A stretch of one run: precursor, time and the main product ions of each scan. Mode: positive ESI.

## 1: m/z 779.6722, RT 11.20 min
158.9641 (4), 172.0298 (5), 200.9433 (4), 210.1610 (4), 216.9236 (4), 226.9524 (16), 265.0999 (4), 294.9387 (5), 777.5911 (8), 779.6694 (100)

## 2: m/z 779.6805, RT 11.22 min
158.9592 (2), 176.0648 (3), 216.9211 (3), 226.9492 (8), 243.9308 (4), 270.9734 (2), 362.9404 (3), 373.1926 (3), 777.5670 (5), 779.6772 (100)

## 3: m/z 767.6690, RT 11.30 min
158.9652 (24), 226.9504 (100), 270.9675 (4), 294.9064 (3), 294.9375 (6), 362.9221 (13), 430.9114 (6), 629.5630 (3), 630.5596 (4), 767.6700 (28)

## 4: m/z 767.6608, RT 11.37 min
158.9627 (23), 200.9520 (3), 226.8902 (6), 226.9503 (100), 294.9319 (9), 362.9204 (11), 375.1719 (3), 430.9060 (8), 764.5443 (3), 767.6606 (12)

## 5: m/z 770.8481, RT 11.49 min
158.9317 (2), 158.9621 (17), 226.8905 (4), 226.9503 (100), 227.9528 (4), 294.9384 (7), 362.9272 (11), 430.9064 (5), 706.6300 (9), 767.6597 (3)

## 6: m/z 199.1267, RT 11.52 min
123.0347 (9), 154.0587 (7), 154.0744 (7), 169.0473 (11), 169.0754 (24), 170.0449 (13), 170.0782 (10), 173.0290 (7), 181.1140 (100), 182.1120 (17)

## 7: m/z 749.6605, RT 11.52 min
135.0022 (21), 200.9490 (10), 226.9485 (14), 270.9742 (30), 294.9271 (6), 362.9167 (6), 430.9225 (6), 437.2157 (6), 747.6313 (5), 749.6625 (100)

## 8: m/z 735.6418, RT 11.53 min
158.9405 (6), 158.9590 (22), 200.9534 (11), 226.9474 (34), 230.9295 (5), 270.9789 (9), 276.9503 (5), 290.9291 (5), 733.5130 (6), 735.6429 (100)

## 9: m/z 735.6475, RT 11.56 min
132.9893 (3), 134.9830 (5), 158.9693 (10), 195.0442 (4), 226.9512 (21), 270.9808 (4), 430.9134 (5), 596.4849 (3), 733.5374 (6), 735.6475 (100)

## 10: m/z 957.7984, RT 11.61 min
135.0067 (6), 158.9621 (6), 200.9445 (4), 216.9092 (4), 226.9522 (25), 294.9500 (8), 362.9341 (5), 954.7722 (11), 955.7836 (6), 957.7985 (100)

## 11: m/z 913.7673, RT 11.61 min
158.9607 (6), 166.0587 (5), 226.9516 (58), 255.1204 (5), 294.9354 (6), 430.8999 (8), 911.2202 (11), 912.1678 (7), 912.2308 (11), 913.7635 (100)

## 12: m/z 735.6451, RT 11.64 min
158.9663 (3), 162.0465 (1), 226.9491 (8), 244.0184 (1), 270.9735 (2), 294.9387 (2), 311.2870 (2), 366.1827 (1), 733.5327 (4), 735.6518 (100)

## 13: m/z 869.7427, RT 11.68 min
149.0294 (2), 158.9632 (3), 176.0648 (2), 226.9507 (11), 256.9614 (2), 270.9797 (2), 336.9691 (2), 362.9236 (2), 867.7246 (2), 869.7434 (100)

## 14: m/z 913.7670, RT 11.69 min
132.9851 (4), 158.9611 (4), 226.9482 (18), 298.0309 (3), 362.9250 (3), 911.1542 (4), 911.2142 (8), 912.1716 (4), 912.2300 (9), 913.7666 (100)

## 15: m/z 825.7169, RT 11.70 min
158.9684 (4), 216.9210 (8), 226.9525 (27), 294.9354 (4), 352.8849 (3), 362.9198 (4), 690.5889 (3), 823.6248 (4), 823.6885 (7), 825.7133 (100)

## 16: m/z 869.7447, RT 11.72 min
158.9699 (1), 190.0508 (1), 191.0248 (2), 226.9513 (8), 256.9608 (1), 270.9655 (2), 312.0428 (1), 326.9078 (1), 430.9085 (2), 869.7390 (100)

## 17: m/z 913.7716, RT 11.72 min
158.9667 (6), 226.9527 (28), 270.9657 (4), 298.0131 (4), 356.2939 (4), 362.9250 (6), 911.2109 (8), 912.1035 (4), 912.2054 (10), 913.7659 (100)

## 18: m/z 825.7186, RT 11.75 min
216.9291 (2), 226.9506 (6), 270.9832 (2), 284.9562 (2), 294.9310 (2), 352.9041 (1), 430.9008 (1), 488.8603 (2), 823.6696 (2), 825.7087 (100)

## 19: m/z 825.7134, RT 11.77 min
216.9310 (2), 226.9478 (5), 284.9948 (1), 416.9712 (1), 561.0496 (1), 822.6210 (1), 823.5547 (1), 823.6237 (1), 823.6816 (4), 825.7131 (100)

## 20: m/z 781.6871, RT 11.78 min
158.9653 (5), 202.9618 (3), 226.9525 (19), 308.9371 (3), 362.9218 (3), 364.9389 (3), 527.3853 (5), 717.1815 (3), 779.6679 (55), 781.6849 (100)

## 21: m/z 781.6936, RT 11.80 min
134.9975 (1), 158.9635 (3), 176.0558 (2), 226.9483 (7), 430.9200 (1), 647.5555 (3), 778.5790 (2), 779.5281 (3), 779.6741 (25), 781.6898 (100)

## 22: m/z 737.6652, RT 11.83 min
128.9385 (6), 158.9615 (8), 176.0663 (11), 226.9526 (21), 281.0019 (5), 294.9519 (6), 362.9191 (7), 396.9939 (5), 735.6632 (17), 737.6607 (100)

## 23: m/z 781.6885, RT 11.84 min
158.9666 (1), 226.9535 (3), 261.1356 (1), 373.2356 (1), 527.4030 (1), 647.5425 (1), 777.5624 (1), 779.5491 (2), 779.6766 (12), 781.6893 (100)

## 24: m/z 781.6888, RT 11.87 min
121.1023 (1), 158.9623 (1), 226.9507 (4), 308.9513 (1), 362.9185 (1), 430.9158 (1), 779.5095 (1), 779.5724 (1), 779.6788 (6), 781.6866 (100)

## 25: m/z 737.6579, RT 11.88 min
135.0008 (3), 158.9658 (4), 176.0653 (3), 226.9467 (10), 270.9505 (3), 270.9777 (2), 362.9382 (2), 734.5208 (2), 735.6219 (7), 737.6580 (100)

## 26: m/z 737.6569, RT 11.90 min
134.9987 (2), 158.9718 (2), 216.9258 (2), 226.9505 (5), 258.9663 (1), 333.0075 (2), 735.4828 (2), 735.5926 (2), 735.6484 (2), 737.6607 (100)

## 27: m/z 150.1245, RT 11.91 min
96.0847 (28), 106.0689 (46), 107.0673 (37), 122.0953 (100), 123.0458 (23), 125.1076 (62), 134.0993 (24), 137.1112 (25)

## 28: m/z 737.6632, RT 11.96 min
158.9625 (1), 226.9474 (2), 270.9702 (1), 362.9254 (1), 426.3486 (1), 735.2637 (1), 735.5460 (1), 735.6391 (2), 737.6584 (100)

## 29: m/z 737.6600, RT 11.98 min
158.9553 (1), 226.9522 (3), 735.6406 (1), 737.6583 (100)

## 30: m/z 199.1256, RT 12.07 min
123.0349 (8), 153.0489 (10), 154.0543 (8), 169.0382 (7), 169.0803 (15), 170.0735 (7), 181.0587 (7), 181.1133 (100), 182.1146 (16), 185.1079 (7)

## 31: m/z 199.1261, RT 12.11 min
148.9782 (6), 153.0477 (13), 154.0546 (5), 169.0415 (5), 169.0783 (18), 170.0957 (6), 173.0411 (9), 181.1142 (100), 182.1128 (12), 183.1156 (5)

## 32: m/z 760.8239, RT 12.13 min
158.9644 (23), 184.0732 (7), 200.9503 (9), 216.8825 (10), 216.9228 (47), 218.9218 (20), 226.9507 (100), 270.9775 (7), 352.9001 (19), 422.8795 (7)

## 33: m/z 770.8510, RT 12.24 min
158.9628 (16), 184.0677 (1), 226.9499 (100), 227.9550 (3), 228.9537 (1), 294.9397 (7), 362.9212 (16), 430.9093 (9), 498.9021 (2), 566.8854 (1)

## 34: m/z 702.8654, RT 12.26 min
158.9629 (22), 226.9503 (100), 227.9530 (3), 228.9575 (2), 294.9330 (4), 362.9255 (12), 430.9157 (4)

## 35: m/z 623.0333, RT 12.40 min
331.9536 (16), 393.9696 (28), 413.9740 (17), 455.9825 (21), 475.9916 (25), 477.9881 (43), 540.0048 (93), 540.9991 (13), 558.0181 (32), 623.0324 (100)

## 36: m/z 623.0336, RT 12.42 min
331.9512 (18), 393.9714 (24), 413.9772 (18), 455.9851 (26), 475.9946 (23), 477.9871 (35), 540.0061 (100), 541.0123 (14), 558.0157 (34), 623.0305 (97)

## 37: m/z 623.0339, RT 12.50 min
393.9677 (25), 413.9768 (16), 415.9733 (15), 455.9905 (20), 475.9945 (26), 477.9918 (40), 540.0063 (100), 541.0061 (13), 558.0169 (28), 623.0331 (83)

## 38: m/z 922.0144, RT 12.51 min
108.8570 (3), 116.0731 (3), 288.9332 (3), 301.1389 (11), 302.1166 (4), 302.1494 (4), 622.0280 (4), 677.9836 (4), 789.9813 (4), 922.0140 (100)

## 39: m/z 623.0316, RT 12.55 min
393.9702 (22), 413.9744 (14), 415.9715 (15), 455.9868 (21), 475.9932 (23), 477.9875 (37), 540.0056 (100), 541.0113 (11), 558.0171 (32), 623.0308 (84)

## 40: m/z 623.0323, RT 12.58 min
331.9546 (15), 393.9702 (25), 413.9774 (16), 415.9695 (14), 455.9891 (23), 475.9932 (26), 477.9887 (44), 540.0067 (100), 558.0182 (39), 623.0305 (95)

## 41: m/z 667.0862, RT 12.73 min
475.9815 (2), 477.9947 (3), 540.0059 (10), 621.7591 (3), 621.7931 (3), 621.8654 (3), 622.0275 (100), 622.9513 (4), 623.0212 (16), 624.0283 (4)

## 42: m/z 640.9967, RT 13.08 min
446.9539 (15), 459.9193 (16), 509.1291 (16), 512.7519 (16), 514.8267 (16), 602.0273 (100), 603.0235 (22)

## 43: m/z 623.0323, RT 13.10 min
393.9699 (26), 413.9749 (14), 415.9708 (15), 455.9865 (21), 475.9950 (25), 477.9890 (44), 540.0059 (100), 541.0107 (12), 558.0189 (35), 623.0320 (93)

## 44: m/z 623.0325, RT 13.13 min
331.9540 (14), 393.9698 (24), 413.9781 (15), 415.9729 (16), 455.9883 (20), 475.9947 (23), 477.9884 (41), 540.0054 (100), 558.0201 (36), 623.0325 (92)

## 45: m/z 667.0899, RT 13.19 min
311.0029 (2), 331.9507 (2), 455.9920 (3), 475.9898 (2), 477.9952 (3), 540.0085 (14), 558.0198 (6), 621.8378 (2), 622.0279 (100), 623.0316 (15)

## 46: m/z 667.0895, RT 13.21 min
393.9775 (2), 413.9616 (2), 455.9749 (3), 477.9877 (3), 540.0118 (11), 557.9933 (3), 622.0320 (100), 622.9750 (5), 623.0336 (14), 624.0463 (3)

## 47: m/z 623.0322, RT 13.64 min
331.9530 (14), 393.9714 (24), 413.9754 (15), 415.9729 (15), 455.9880 (20), 475.9918 (24), 477.9899 (42), 540.0068 (100), 558.0187 (34), 623.0316 (88)

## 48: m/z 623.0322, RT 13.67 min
331.9518 (13), 393.9696 (22), 413.9795 (16), 415.9704 (14), 455.9859 (22), 475.9938 (25), 477.9890 (38), 540.0060 (100), 558.0175 (33), 623.0339 (92)

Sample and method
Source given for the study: animalia
MS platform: maXis
Preparation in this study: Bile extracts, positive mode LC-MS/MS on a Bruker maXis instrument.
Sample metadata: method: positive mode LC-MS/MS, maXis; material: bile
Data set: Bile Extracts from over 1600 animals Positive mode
